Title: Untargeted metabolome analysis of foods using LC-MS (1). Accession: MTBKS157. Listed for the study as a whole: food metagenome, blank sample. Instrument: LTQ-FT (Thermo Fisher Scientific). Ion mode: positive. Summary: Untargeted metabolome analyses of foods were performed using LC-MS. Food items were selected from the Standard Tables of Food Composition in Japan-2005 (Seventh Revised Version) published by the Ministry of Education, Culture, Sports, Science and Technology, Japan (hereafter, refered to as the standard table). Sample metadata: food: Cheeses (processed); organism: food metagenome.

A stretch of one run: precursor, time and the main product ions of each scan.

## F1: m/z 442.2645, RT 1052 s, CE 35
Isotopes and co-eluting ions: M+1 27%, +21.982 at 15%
213.164 (3), 230.086 (100)

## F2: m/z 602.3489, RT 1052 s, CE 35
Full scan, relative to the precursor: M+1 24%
244.182 (62), 343.204 (41), 375.386 (44), 453.289 (87), 454.394 (34), 471.159 (66), 474.299 (36), 489.369 (36), 584.499 (100), 585.455 (93)

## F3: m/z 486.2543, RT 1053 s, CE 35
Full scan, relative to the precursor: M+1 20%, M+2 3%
212.160 (17), 223.250 (12), 258.269 (93), 259.119 (88), 260.197 (17), 276.024 (13), 277.189 (32), 373.359 (59), 374.320 (100), 469.113 (33)

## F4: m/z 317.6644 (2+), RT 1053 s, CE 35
201.097 (20), 229.060 (39), 294.642 (9), 295.441 (5), 300.034 (5), 308.894 (66), 309.735 (3), 389.348 (4), 406.273 (100), 485.424 (8)

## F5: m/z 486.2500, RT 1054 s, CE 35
211.100 (7), 226.046 (4), 241.154 (20), 258.117 (76), 259.186 (45), 276.143 (44), 339.273 (12), 373.307 (100), 468.272 (23), 469.363 (6)

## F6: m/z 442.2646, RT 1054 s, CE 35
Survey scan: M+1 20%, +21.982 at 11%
213.018 (4), 230.111 (100)

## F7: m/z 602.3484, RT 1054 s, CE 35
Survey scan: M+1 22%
244.112 (24), 343.245 (28), 357.172 (26), 375.172 (32), 453.391 (33), 454.379 (36), 471.388 (54), 567.496 (24), 584.311 (56), 585.393 (100)

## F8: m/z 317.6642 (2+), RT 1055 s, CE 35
201.125 (20), 229.078 (39), 270.638 (4), 294.674 (14), 308.130 (8), 308.955 (69), 406.326 (100), 485.422 (8)

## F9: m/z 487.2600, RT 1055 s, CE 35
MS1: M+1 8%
211.158 (11), 241.113 (10), 258.065 (64), 259.076 (100), 260.092 (23), 276.153 (22), 277.140 (13), 373.183 (61), 374.342 (45), 469.218 (15)

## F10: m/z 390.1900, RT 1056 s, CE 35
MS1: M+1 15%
148.009 (12), 225.010 (9), 243.118 (11), 354.108 (11), 372.111 (100)

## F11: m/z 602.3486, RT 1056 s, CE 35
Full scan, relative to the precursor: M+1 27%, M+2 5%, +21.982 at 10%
244.095 (49), 436.380 (47), 453.464 (58), 454.403 (41), 471.383 (52), 472.315 (32), 567.551 (26), 584.548 (100), 585.557 (73), 586.604 (29)

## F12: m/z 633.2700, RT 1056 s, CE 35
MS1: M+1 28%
243.122 (17), 356.041 (38), 374.121 (42), 423.160 (22), 441.423 (18), 459.198 (25), 469.151 (69), 543.178 (44), 579.181 (27), 615.404 (100)

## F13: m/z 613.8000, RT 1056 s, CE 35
448.551 (59), 464.924 (62), 467.291 (100), 481.323 (79), 496.319 (54), 567.808 (49), 574.665 (94), 590.280 (76), 596.470 (56), 604.622 (82)

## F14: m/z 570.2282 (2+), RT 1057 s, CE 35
387.555 (4), 452.299 (7), 465.621 (4), 512.731 (29), 521.338 (100), 521.996 (40), 525.463 (9), 532.159 (4), 561.639 (25), 913.039 (6)

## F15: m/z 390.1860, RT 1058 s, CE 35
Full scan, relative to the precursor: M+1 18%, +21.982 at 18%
148.051 (13), 225.058 (5), 243.002 (9), 354.139 (11), 372.159 (100), 380.914 (5)

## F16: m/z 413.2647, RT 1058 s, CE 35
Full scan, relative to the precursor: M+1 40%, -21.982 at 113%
170.925 (6), 189.136 (7), 231.930 (7), 283.127 (7), 283.978 (5), 301.208 (100), 367.952 (10), 395.189 (29), 400.176 (6), 404.040 (10)

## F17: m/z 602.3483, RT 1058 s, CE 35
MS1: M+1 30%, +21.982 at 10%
243.984 (34), 324.899 (27), 344.122 (23), 375.321 (36), 412.300 (32), 436.318 (46), 471.252 (100), 584.375 (57), 585.563 (64), 586.341 (32)

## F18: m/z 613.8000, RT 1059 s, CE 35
365.253 (50), 495.113 (51), 524.065 (48), 556.300 (84), 565.251 (100), 569.348 (92), 575.225 (49), 576.559 (75), 578.029 (63), 595.831 (78)

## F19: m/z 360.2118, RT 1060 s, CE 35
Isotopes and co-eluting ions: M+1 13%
148.032 (5), 185.097 (15), 213.000 (100)

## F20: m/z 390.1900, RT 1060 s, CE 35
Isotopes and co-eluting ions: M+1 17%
148.023 (14), 225.128 (5), 243.003 (12), 354.144 (11), 372.137 (100), 380.689 (4)

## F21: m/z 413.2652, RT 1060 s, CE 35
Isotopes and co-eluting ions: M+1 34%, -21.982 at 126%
210.824 (5), 301.182 (100), 305.148 (14), 354.727 (16), 356.346 (19), 366.900 (35), 389.686 (10), 395.264 (40), 396.164 (46), 404.727 (35)

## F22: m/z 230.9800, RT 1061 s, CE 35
140.912 (100), 158.198 (5), 161.096 (3), 170.044 (5), 185.958 (8), 189.815 (8), 195.165 (5), 202.959 (6), 212.850 (15), 214.005 (5)

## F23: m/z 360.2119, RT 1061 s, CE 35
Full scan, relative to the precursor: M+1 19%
148.057 (9), 185.106 (17), 213.079 (100)

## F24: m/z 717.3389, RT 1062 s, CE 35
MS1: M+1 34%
376.138 (17), 456.142 (20), 567.395 (100), 568.364 (28), 585.348 (41), 588.446 (10), 654.444 (29), 682.661 (14), 699.787 (43), 700.578 (9)

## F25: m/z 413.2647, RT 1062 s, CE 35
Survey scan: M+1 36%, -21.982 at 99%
155.901 (5), 188.953 (7), 217.231 (5), 284.341 (4), 301.171 (100), 322.988 (4), 356.878 (5), 377.224 (3), 395.165 (14), 396.241 (6)

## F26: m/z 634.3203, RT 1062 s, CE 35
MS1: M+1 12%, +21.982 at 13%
260.249 (53), 357.026 (23), 406.429 (57), 485.452 (100), 488.082 (25), 517.452 (22), 519.483 (100), 598.621 (43), 616.446 (26), 617.523 (42)

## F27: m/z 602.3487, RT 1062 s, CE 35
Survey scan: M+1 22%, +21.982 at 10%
244.113 (41), 245.189 (41), 375.029 (55), 436.322 (35), 454.246 (100), 471.408 (66), 556.631 (46), 567.410 (41), 584.492 (39), 585.384 (69)

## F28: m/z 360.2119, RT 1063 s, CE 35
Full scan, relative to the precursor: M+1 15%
148.026 (7), 185.107 (18), 212.979 (100), 342.086 (3)

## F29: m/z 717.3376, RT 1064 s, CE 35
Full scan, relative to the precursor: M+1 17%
262.107 (14), 358.104 (15), 456.044 (34), 472.568 (16), 567.390 (98), 568.423 (9), 585.445 (100), 599.198 (26), 682.772 (26), 699.392 (29)

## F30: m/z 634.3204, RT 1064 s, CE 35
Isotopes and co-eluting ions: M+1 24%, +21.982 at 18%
357.182 (26), 406.384 (34), 467.395 (29), 468.292 (21), 470.296 (22), 485.465 (100), 488.139 (23), 519.348 (70), 616.242 (66), 617.303 (22)

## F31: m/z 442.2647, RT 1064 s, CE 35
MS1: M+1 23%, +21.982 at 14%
213.129 (14), 230.071 (92), 231.112 (100), 269.228 (4), 385.980 (3), 393.998 (3), 397.264 (4), 400.766 (5)

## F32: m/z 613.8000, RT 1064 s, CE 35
434.768 (31), 495.072 (37), 513.049 (57), 515.117 (20), 555.739 (50), 557.940 (41), 559.824 (46), 596.054 (100)

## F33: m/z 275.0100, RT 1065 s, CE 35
185.007 (5), 202.994 (3), 233.847 (100)

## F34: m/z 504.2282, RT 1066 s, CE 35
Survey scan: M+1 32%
243.167 (13), 245.050 (25), 260.129 (100), 340.275 (13), 358.211 (55), 371.415 (9), 415.436 (16), 468.291 (18), 469.434 (10), 486.367 (93)

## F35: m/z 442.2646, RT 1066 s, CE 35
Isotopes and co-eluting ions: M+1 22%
230.086 (100), 231.142 (37), 269.144 (6), 397.224 (6), 425.114 (4)

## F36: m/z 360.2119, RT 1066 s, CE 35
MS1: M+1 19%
148.037 (11), 149.127 (4), 185.152 (17), 186.076 (15), 205.098 (3), 213.077 (82), 214.121 (100), 302.680 (3), 319.975 (5), 352.751 (5)

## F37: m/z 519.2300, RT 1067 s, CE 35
225.073 (14), 240.967 (16), 243.119 (6), 259.100 (61), 276.999 (15), 354.155 (100), 372.257 (66), 465.236 (6), 483.166 (15), 501.142 (40)

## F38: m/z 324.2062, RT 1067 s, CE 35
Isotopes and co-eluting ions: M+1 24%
268.201 (100)

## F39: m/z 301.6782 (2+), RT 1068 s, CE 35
131.937 (4), 228.230 (4), 261.132 (3), 270.070 (6), 275.227 (3), 278.673 (10), 283.997 (11), 292.958 (100), 375.255 (8), 471.428 (43)

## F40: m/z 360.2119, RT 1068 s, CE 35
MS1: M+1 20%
148.160 (9), 148.858 (12), 185.106 (13), 186.237 (23), 213.016 (41), 213.980 (100), 243.038 (5), 311.852 (6), 343.116 (8), 352.952 (3)

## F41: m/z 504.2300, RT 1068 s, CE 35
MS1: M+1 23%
147.135 (9), 245.166 (12), 260.186 (60), 340.114 (10), 357.347 (31), 358.155 (100), 418.844 (8), 468.174 (21), 486.103 (48), 487.201 (24)

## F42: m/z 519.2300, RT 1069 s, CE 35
224.989 (44), 241.147 (29), 259.135 (97), 277.202 (88), 326.280 (6), 354.082 (100), 372.234 (61), 465.045 (5), 483.284 (30), 501.175 (79)

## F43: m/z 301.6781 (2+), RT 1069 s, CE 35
131.985 (7), 228.263 (7), 269.964 (12), 278.544 (15), 283.535 (8), 284.413 (6), 292.631 (68), 293.264 (100), 375.197 (11), 471.282 (68)

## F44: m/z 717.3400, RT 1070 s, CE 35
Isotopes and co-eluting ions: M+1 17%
339.984 (17), 410.494 (37), 456.259 (37), 540.093 (32), 567.547 (100), 568.289 (20), 585.314 (83), 682.483 (17), 699.620 (28), 700.281 (30)

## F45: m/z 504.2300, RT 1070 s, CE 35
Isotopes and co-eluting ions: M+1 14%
146.975 (19), 245.134 (25), 260.182 (69), 358.087 (100), 445.755 (5), 468.314 (9), 469.360 (10), 486.224 (36), 487.424 (13), 495.970 (7)

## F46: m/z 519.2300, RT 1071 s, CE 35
147.964 (6), 224.937 (35), 241.114 (22), 243.218 (9), 259.095 (82), 277.137 (68), 354.169 (100), 372.151 (54), 483.265 (27), 501.100 (58)

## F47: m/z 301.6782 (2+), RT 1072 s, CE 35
228.130 (3), 261.160 (4), 270.081 (5), 278.606 (10), 284.144 (8), 292.907 (100), 375.315 (7), 471.403 (34)

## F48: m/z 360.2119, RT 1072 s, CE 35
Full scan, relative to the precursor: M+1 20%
148.105 (4), 184.988 (4), 213.048 (50), 214.124 (100), 312.157 (3)

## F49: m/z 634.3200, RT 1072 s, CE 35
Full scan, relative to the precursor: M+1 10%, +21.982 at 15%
260.110 (15), 277.886 (13), 357.368 (23), 406.365 (31), 468.331 (15), 470.281 (27), 485.362 (100), 488.224 (21), 519.544 (44), 616.471 (20)

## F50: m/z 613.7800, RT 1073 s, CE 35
392.029 (41), 452.517 (100), 457.277 (46), 509.740 (31), 523.604 (31), 528.232 (25), 574.879 (60), 578.478 (65), 585.641 (65), 595.992 (66)

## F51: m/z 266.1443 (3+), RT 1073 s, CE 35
237.109 (11), 247.194 (3), 254.583 (10), 258.105 (16), 258.825 (4), 260.291 (26), 339.639 (3), 348.418 (100)

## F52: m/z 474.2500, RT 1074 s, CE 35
185.002 (5), 225.907 (5), 226.998 (6), 243.961 (8), 245.089 (25), 262.078 (100), 327.193 (32), 429.271 (6), 456.258 (12), 457.258 (22)

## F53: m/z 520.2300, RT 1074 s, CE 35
224.867 (59), 241.063 (47), 259.040 (85), 260.174 (68), 277.075 (55), 354.149 (46), 483.340 (44), 484.277 (100), 501.170 (82), 502.248 (100)

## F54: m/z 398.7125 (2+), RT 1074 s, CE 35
237.072 (100), 265.138 (29), 376.988 (60), 386.394 (28), 387.304 (29), 390.031 (99), 390.863 (32), 532.411 (83), 533.396 (27), 668.373 (26)

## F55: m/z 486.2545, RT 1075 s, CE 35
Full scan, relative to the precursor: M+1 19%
211.015 (7), 241.110 (14), 258.118 (66), 259.064 (78), 276.006 (32), 321.275 (10), 339.249 (15), 349.401 (6), 373.210 (100), 468.352 (13)

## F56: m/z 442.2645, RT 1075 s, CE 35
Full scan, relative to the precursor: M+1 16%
213.149 (3), 230.101 (100)

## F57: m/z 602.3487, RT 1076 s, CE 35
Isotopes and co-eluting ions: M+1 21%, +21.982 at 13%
244.086 (94), 343.298 (58), 408.206 (46), 436.271 (51), 443.403 (48), 454.238 (68), 474.278 (52), 489.456 (44), 584.538 (94), 585.602 (100)

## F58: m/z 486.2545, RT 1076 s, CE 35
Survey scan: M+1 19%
258.208 (50), 259.138 (76), 260.134 (41), 275.954 (19), 277.032 (34), 339.263 (27), 373.266 (43), 374.300 (78), 469.462 (58), 470.416 (100)

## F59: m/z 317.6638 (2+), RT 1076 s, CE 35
201.143 (32), 229.086 (54), 294.770 (16), 300.189 (4), 308.535 (18), 309.209 (25), 406.285 (100), 485.463 (10)

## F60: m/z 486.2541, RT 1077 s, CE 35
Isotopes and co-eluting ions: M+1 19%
211.016 (8), 241.082 (14), 258.148 (82), 259.176 (46), 276.168 (32), 321.323 (6), 339.238 (12), 373.286 (100), 468.278 (23), 469.327 (5)
